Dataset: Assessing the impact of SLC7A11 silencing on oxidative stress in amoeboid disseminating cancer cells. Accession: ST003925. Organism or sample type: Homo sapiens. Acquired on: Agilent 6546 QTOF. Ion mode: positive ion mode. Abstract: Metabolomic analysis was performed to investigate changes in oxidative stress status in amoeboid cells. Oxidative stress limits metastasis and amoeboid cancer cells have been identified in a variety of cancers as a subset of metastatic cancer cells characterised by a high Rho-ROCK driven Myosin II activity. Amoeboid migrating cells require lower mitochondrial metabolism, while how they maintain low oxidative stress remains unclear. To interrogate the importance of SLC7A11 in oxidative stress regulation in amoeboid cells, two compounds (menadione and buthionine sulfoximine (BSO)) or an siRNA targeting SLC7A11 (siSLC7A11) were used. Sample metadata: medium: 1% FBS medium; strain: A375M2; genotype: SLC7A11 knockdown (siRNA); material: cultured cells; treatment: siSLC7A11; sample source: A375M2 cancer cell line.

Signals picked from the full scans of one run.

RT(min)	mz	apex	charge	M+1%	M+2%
9.20	224.905	5.4e3	-	-	-
9.20	671.111	5.4e3	-	-	-
9.20	102.091	5.4e3	-	-	-
9.22	496.112	1.6e4	-	-	-
9.22	139.025	1.5e4	-	-	-
9.22	193.093	8.3e3	-	-	-
9.22	303.061	5.6e3	-	-	-
9.24	329.109	2.5e4	1	22	-
9.24	452.149	2.0e4	-	-	-
9.24	182.020	2.0e4	-	-	-
9.24	351.090	1.8e4	-	-	-
9.24	533.937	1.3e4	-	-	-
9.24	165.054	1.2e4	-	-	-
9.24	312.093	8.8e3	-	-	-
9.24	488.131	7.5e3	-	-	-
9.24	107.048	7.4e3	-	-	-
9.24	150.075	7.1e3	-	-	-
9.24	472.154	6.1e3	-	-	-
9.24	655.134	5.3e3	-	-	-
9.24	521.037	5.2e3	-	-	-
9.25	363.991	2.3e4	1	15	-
9.25	238.093	1.6e4	-	-	-
9.25	681.168	1.3e4	-	-	-
9.25	120.080	1.1e4	-	-	-
9.25	342.998	9.9e3	-	-	-
9.25	572.993	9.2e3	1	25	-
9.25	846.207	8.6e3	-	-	-
9.25	491.098	8.4e3	-	-	-
9.25	101.011	6.3e3	-	-	-
9.25	174.023	6.2e3	-	-	-
9.25	299.996	6.0e3	-	-	-
9.27	204.002	2.3e4	1	11	-
9.27	544.994	2.2e4	1	20	-
9.27	128.001	1.8e4	-	-	-
9.27	714.941	1.7e4	1	25	-
9.27	571.884	1.2e4	-	-	-
9.27	440.859	1.1e4	-	-	-
9.27	124.060	1.1e4	1	18	-
9.27	143.996	1.0e4	-	-	-
9.27	791.809	7.5e3	-	-	-
9.27	732.014	7.3e3	-	-	-
9.27	348.054	6.9e3	-	-	-
9.27	719.981	6.2e3	-	-	-
9.27	224.113	5.4e3	-	-	-
9.27	753.863	5.3e3	-	-	-
9.27	676.750	5.0e3	-	-	-
9.29	127.065	2.3e4	-	-	-
9.29	221.122	2.2e4	-	-	-
9.29	202.923	1.9e4	-	-	-
9.29	396.896	1.8e4	-	-	-
9.29	418.877	1.6e4	-	-	-
9.29	632.787	9.6e3	-	-	-
9.29	621.863	9.2e3	-	-	-
9.29	524.004	9.1e3	-	-	-
9.29	453.151	8.2e3	-	-	-
9.29	524.995	7.9e3	-	-	-
9.29	593.863	7.0e3	-	-	-
9.29	339.964	6.7e3	-	-	-
9.29	594.839	6.4e3	1	54	-
9.29	341.041	6.3e3	-	-	-
9.29	738.030	6.1e3	-	-	-
9.29	497.115	6.1e3	-	-	-
9.29	654.768	6.0e3	-	-	-
9.29	192.032	6.0e3	-	-	-
9.29	189.041	5.8e3	-	-	-
9.29	742.929	5.6e3	-	-	-
9.29	722.933	5.3e3	-	-	-
9.29	524.018	5.2e3	-	-	-
9.29	797.823	5.1e3	-	-	-
9.29	522.044	5.1e3	-	-	-
9.29	615.848	5.0e3	-	-	-
9.30	329.061	2.6e4	1	25	-
9.30	555.917	2.5e4	1	11	-
9.30	365.968	2.4e4	-	-	-
9.30	253.062	2.3e4	1	17	-
9.30	490.096	2.1e4	-	-	-
9.30	848.185	2.0e4	1	41	-
9.30	331.085	1.8e4	1	24	-
9.30	407.954	1.7e4	-	-	-
9.30	736.919	1.2e4	1	27	-
9.30	167.058	1.1e4	-	-	-
9.30	456.825	1.1e4	-	-	-
9.30	610.804	1.1e4	-	-	-
9.30	332.075	1.0e4	-	-	-
9.30	409.180	9.2e3	-	-	-
9.30	668.047	8.9e3	1	32	-
9.30	531.006	8.7e3	-	-	-
9.30	474.118	8.1e3	-	-	-
9.30	704.013	8.0e3	1	32	-
9.30	758.902	7.7e3	-	-	-
9.30	769.825	7.3e3	-	-	-
9.30	534.080	7.2e3	-	-	-
9.30	420.855	6.7e3	-	-	-
9.30	764.912	6.5e3	-	-	-
9.30	747.846	5.8e3	-	-	-
9.30	752.889	5.5e3	-	-	-
9.30	698.962	5.4e3	-	-	-
9.30	775.843	5.3e3	-	-	-
9.30	609.830	5.3e3	-	-	-
9.30	328.066	5.2e3	-	-	-
9.30	710.022	5.0e3	-	-	-
9.32	577.900	2.3e4	1	14	-
9.32	682.036	2.2e4	1	26	-
9.32	599.881	1.5e4	-	-	-
9.32	369.041	9.3e3	-	-	-
9.32	551.000	7.5e3	-	-	-
9.32	720.949	6.6e3	1	35	-
9.32	487.043	5.6e3	-	-	-
9.32	361.966	5.6e3	-	-	-
9.32	381.941	5.5e3	-	-	-
9.32	956.844	5.3e3	-	-	-
9.34	100.027	1.9e4	-	-	-
9.34	512.090	1.7e4	-	-	-
9.34	112.978	1.1e4	-	-	-
9.34	677.129	1.1e4	-	-	-
9.34	380.956	8.9e3	-	-	-
9.34	661.151	8.4e3	-	-	-
9.34	599.386	8.2e3	1	53	-
9.34	764.927	5.9e3	-	-	-
9.34	753.860	5.6e3	-	-	-
9.34	344.041	5.6e3	-	-	-
9.34	698.965	5.3e3	-	-	-
9.34	492.096	5.2e3	-	-	-
9.34	808.750	5.1e3	-	-	-
9.34	780.885	5.1e3	-	-	-
9.35	287.083	9.9e3	-	-	-
9.35	253.540	8.4e3	-	-	-
9.35	333.071	8.4e3	-	-	-
9.35	786.901	8.1e3	-	-	-
9.35	560.960	6.3e3	-	-	-
9.35	142.015	6.0e3	-	-	-
9.35	725.998	6.0e3	-	-	-
9.37	316.209	1.1e4	-	-	-
9.37	275.145	6.5e3	-	-	-
9.40	399.124	5.4e3	-	-	-
9.42	377.142	7.0e3	-	-	-
9.42	110.008	6.5e3	-	-	-
9.44	187.095	7.6e3	-	-	-
9.44	530.340	5.1e3	-	-	-
9.45	407.186	1.3e4	-	-	-
9.45	200.928	7.3e3	-	-	-
9.45	136.061	5.9e3	-	-	-
9.45	414.843	5.1e3	-	-	-
9.47	351.090	7.0e3	-	-	-
9.49	107.048	1.8e4	-	-	-
9.49	165.053	1.6e4	-	-	-
9.49	372.120	1.5e4	1	22	-
9.49	249.156	1.4e4	1	22	-
9.49	134.059	1.3e4	-	-	-
9.49	123.043	1.1e4	-	-	-
9.49	359.762	1.1e4	2	67	-
9.49	251.101	7.2e3	-	-	-
9.49	127.071	7.1e3	-	-	-
9.49	521.036	6.6e3	-	-	-
9.49	120.043	5.4e3	-	-	-
9.50	180.071	8.0e3	-	-	-
9.52	195.111	2.0e4	1	14	-
9.52	370.158	1.5e4	-	-	-
9.52	198.140	1.3e4	-	-	-
9.52	204.038	6.9e3	-	-	-
9.52	358.104	6.2e3	-	-	-
9.52	453.207	5.9e3	-	-	-
9.52	392.140	5.7e3	-	-	-
9.52	457.042	5.5e3	-	-	-
9.54	320.120	1.3e4	-	-	-
9.54	432.278	1.0e4	1	31	-
9.54	416.110	8.6e3	-	-	-
9.54	143.081	7.3e3	-	-	-
9.54	986.009	7.3e3	1	36	-
9.54	169.132	7.2e3	-	-	-
9.54	287.096	7.1e3	-	-	-
9.54	954.066	7.1e3	1	48	-
9.54	247.104	6.6e3	-	-	-
9.54	155.117	6.5e3	-	-	-
9.54	298.138	5.9e3	-	-	-
9.54	110.059	5.4e3	-	-	-
9.55	756.118	1.5e4	-	-	-
9.55	133.031	1.2e4	-	-	-
9.55	970.034	1.2e4	1	29	-
9.55	290.580	8.6e3	-	-	-
9.55	485.151	7.1e3	-	-	-
9.55	779.108	5.8e3	-	-	-
9.55	113.005	5.6e3	-	-	-
9.55	577.157	5.3e3	-	-	-
9.55	1145.994	5.0e3	1	50	-
9.57	297.086	1.4e4	-	-	-
9.57	986.000	8.2e3	1	32	-
9.57	758.107	8.2e3	1	32	-
9.57	603.150	7.8e3	1	49	-
9.57	227.101	7.7e3	-	-	-
9.57	317.542	6.2e3	-	-	-
9.57	795.071	6.1e3	1	54	-
9.57	567.360	5.5e3	-	-	-
9.57	1153.295	5.4e3	1	70	-
9.57	268.081	5.2e3	-	-	-
9.59	559.233	2.2e4	1	28	-
9.59	948.055	1.7e4	1	28	18
9.59	1115.358	1.5e4	1	53	29
9.59	275.566	9.7e3	2	38	-
9.59	810.039	9.5e3	1	40	-
9.59	618.112	7.6e3	-	-	-
9.59	816.054	6.8e3	1	52	-
9.59	748.359	6.2e3	-	-	-
9.59	272.184	5.5e3	-	-	-
9.59	540.172	5.5e3	-	-	-
9.59	363.197	5.1e3	-	-	-
9.60	287.068	2.5e4	1	15	-
9.60	267.078	2.4e4	2	19	-
9.60	455.156	1.9e4	-	-	-
9.60	209.091	1.7e4	1	17	-
9.60	340.257	1.7e4	1	28	-
9.60	255.096	1.5e4	-	-	-
9.60	1137.338	1.4e4	1	59	-
9.60	212.036	1.3e4	-	-	-
9.60	128.070	9.9e3	-	-	-
9.60	932.086	7.8e3	-	-	-
9.60	800.089	7.6e3	1	52	-
9.60	421.165	7.4e3	-	-	-
9.60	1153.308	6.2e3	1	61	-
9.60	757.119	5.9e3	-	-	-
9.62	669.486	2.5e4	1	47	-
9.62	794.072	1.8e4	1	23	19
9.62	405.523	1.7e4	-	-	-
9.62	778.107	1.6e4	-	-	-
9.62	277.078	1.4e4	-	-	-
9.62	474.193	1.3e4	-	-	-
9.62	261.088	9.9e3	-	-	-
9.62	311.155	5.7e3	-	-	-
9.62	397.534	5.3e3	2	51	-
9.64	992.017	7.9e3	-	-	-
9.64	386.550	7.9e3	-	-	-
9.65	147.091	1.6e4	-	-	-
9.65	624.127	7.2e3	-	-	-
9.65	266.137	6.0e3	-	-	-
9.67	451.212	1.5e4	1	34	-
9.67	569.220	6.3e3	-	-	-
9.69	218.938	1.2e4	-	-	-
9.69	283.072	8.7e3	-	-	-
9.69	213.072	5.1e3	-	-	-
9.70	171.111	5.8e3	-	-	-
9.72	198.939	2.0e4	-	-	-
9.72	117.930	1.3e4	-	-	-
9.72	429.141	1.2e4	1	24	-
9.72	476.304	1.1e4	-	-	-
9.72	118.122	6.9e3	-	-	-
9.74	246.933	1.2e4	-	-	-
9.74	239.965	1.1e4	-	-	-
9.74	251.101	1.0e4	-	-	-
9.74	302.890	7.6e3	-	-	-
9.74	158.968	7.4e3	-	-	-
9.74	103.955	5.1e3	-	-	-
9.75	196.916	1.2e4	-	-	-
9.75	414.838	6.4e3	-	-	-
9.75	326.115	5.3e3	-	-	-
9.77	140.949	1.1e4	-	-	-
9.77	264.130	7.9e3	-	-	-
9.77	118.927	7.0e3	-	-	-
9.79	304.885	7.4e3	-	-	-
9.79	121.050	6.1e3	-	-	-
9.80	215.124	2.6e4	-	-	-
9.80	374.902	1.3e4	1	17	-
9.80	212.087	7.7e3	-	-	-
9.80	169.075	6.2e3	-	-	-
9.82	619.412	1.1e4	1	30	-
9.84	376.891	9.8e3	-	-	-
9.84	195.111	8.4e3	-	-	-
9.84	282.891	7.9e3	-	-	-
9.84	174.877	5.1e3	-	-	-
9.85	136.930	8.3e3	-	-	-
9.85	613.246	8.3e3	-	-	-
9.87	144.174	1.8e4	-	-	-
9.87	495.238	1.4e4	-	-	-
9.87	300.215	1.3e4	-	-	-
9.87	269.111	9.2e3	-	-	-
9.87	396.884	6.2e3	-	-	-
9.87	176.979	5.8e3	-	-	-
9.89	169.096	5.7e3	-	-	-
9.90	520.329	1.0e4	-	-	-
9.90	498.799	6.2e3	2	49	-
9.90	239.124	5.1e3	-	-	-
9.92	334.220	1.2e4	1	23	-
9.94	416.225	6.3e3	-	-	-
9.94	581.167	6.2e3	-	-	-
9.95	109.942	8.3e3	-	-	-
9.95	200.937	5.1e3	-	-	-
9.97	288.179	1.5e4	-	-	-
9.97	396.897	6.6e3	-	-	-
9.97	396.891	6.1e3	-	-	-
9.99	236.909	7.1e3	-	-	-
9.99	320.156	5.4e3	-	-	-
10.00	370.159	1.0e4	-	-	-
10.02	202.085	8.9e3	-	-	-
10.02	732.495	8.5e3	1	33	-
10.02	133.031	7.4e3	-	-	-
10.02	1123.296	6.5e3	-	-	-
10.02	1263.212	6.4e3	2	76	-
10.02	1122.855	6.4e3	-	-	-
10.02	319.068	6.2e3	-	-	-
10.02	1263.460	6.1e3	-	-	-
10.02	1123.183	5.7e3	-	-	-
10.04	295.125	2.1e4	1	15	-
10.04	186.057	6.8e3	-	-	-
10.04	1263.078	6.8e3	-	-	-
10.04	180.080	5.3e3	-	-	-
10.05	539.265	1.2e4	-	-	-
10.07	564.354	9.5e3	-	-	-
10.07	1122.964	7.1e3	-	-	-
10.09	453.340	1.3e4	-	-	-
10.09	183.148	8.5e3	-	-	-
10.09	267.118	6.5e3	-	-	-
10.09	278.905	5.6e3	-	-	-
10.09	1123.191	5.1e3	-	-	-
10.10	101.070	2.0e4	-	-	-
10.10	115.086	1.8e4	-	-	-
10.10	229.153	1.7e4	-	-	-
10.10	471.058	1.5e4	-	-	-
10.10	301.112	1.5e4	-	-	-
10.10	334.114	1.4e4	-	-	-
10.10	144.064	1.0e4	-	-	-
10.10	112.111	9.5e3	-	-	-
10.10	819.243	8.4e3	-	-	-
10.10	458.153	8.4e3	-	-	-
10.10	819.140	7.9e3	-	-	-
10.10	295.094	6.9e3	-	-	-
10.10	290.137	6.7e3	-	-	-
10.10	493.039	6.3e3	-	-	-
10.10	910.157	6.1e3	-	-	-
10.10	1023.556	5.5e3	-	-	-
10.12	290.194	2.4e4	-	-	-
10.12	251.101	1.1e4	-	-	-
10.12	1071.195	1.0e4	2	203	-
10.12	909.936	9.1e3	-	-	-
10.12	910.048	8.8e3	-	-	-
10.12	909.819	8.3e3	-	-	-
10.12	819.345	7.9e3	-	-	-
10.12	744.586	7.0e3	-	-	-
10.12	744.949	6.7e3	-	-	-
10.12	158.117	6.0e3	-	-	-
10.12	744.680	5.9e3	-	-	-
10.12	171.111	5.6e3	-	-	-
10.12	744.771	5.6e3	-	-	-
10.14	779.334	2.6e4	-	-	-
10.14	714.558	2.2e4	-	-	-
10.14	1071.580	2.2e4	-	-	-
10.14	190.179	2.0e4	-	-	-
10.14	1071.329	1.8e4	2	74	-
10.14	952.292	1.6e4	3	183	-
10.14	859.565	1.4e4	2	54	-
10.14	714.976	1.3e4	-	-	-
10.14	779.972	1.3e4	-	-	-
10.14	1224.373	1.2e4	-	-	-
10.14	857.067	1.1e4	-	-	-
10.14	142.158	1.1e4	-	-	-
10.14	857.867	1.1e4	-	-	-
10.14	819.043	1.1e4	-	-	-
10.14	953.070	9.6e3	-	-	-
10.14	861.961	9.1e3	-	-	-
10.14	957.401	8.6e3	-	-	-
10.14	859.360	8.6e3	2	130	-
10.14	1074.449	8.5e3	-	-	-
10.14	818.945	8.4e3	2	73	-
10.14	874.964	8.4e3	-	-	-
10.14	1224.230	8.0e3	-	-	-
10.14	1072.079	7.9e3	-	-	-
10.14	861.662	7.9e3	2	64	-
10.14	1074.329	7.8e3	-	-	-
10.14	781.330	7.7e3	-	-	-
10.14	954.732	7.3e3	3	196	-
10.14	875.162	7.3e3	-	-	-
10.14	972.066	7.2e3	-	-	-
10.14	971.956	7.0e3	-	-	-
10.14	1224.947	6.9e3	-	-	-
10.14	1093.565	6.9e3	-	-	-
10.14	1074.460	6.7e3	-	-	-
10.14	1074.074	6.6e3	2	105	-
10.14	957.741	6.3e3	-	-	-
10.14	783.513	6.2e3	-	-	-
10.14	714.389	6.2e3	-	-	-
10.14	1093.698	6.0e3	-	-	-
10.14	1071.080	5.7e3	-	-	-
10.14	1224.085	5.5e3	-	-	-
10.14	877.161	5.5e3	-	-	-
10.15	714.725	2.6e4	-	-	-
10.15	714.641	2.5e4	-	-	-
10.15	952.405	2.4e4	3	120	-
10.15	952.852	2.1e4	-	-	-
10.15	1071.453	2.1e4	-	-	-
10.15	954.957	1.5e4	3	88	-
10.15	781.605	1.5e4	-	-	-
10.15	781.514	1.4e4	-	-	-
10.15	714.892	1.3e4	-	-	-
10.15	859.764	1.3e4	-	-	-
10.15	859.462	1.3e4	2	76	-
10.15	954.848	1.2e4	3	97	-
10.15	781.789	1.1e4	-	-	-
10.15	1071.951	1.1e4	-	-	-
10.15	714.473	1.1e4	3	159	-
10.15	1224.661	1.1e4	-	-	-
10.15	766.928	1.1e4	-	-	-
10.15	1074.198	1.1e4	-	-	-
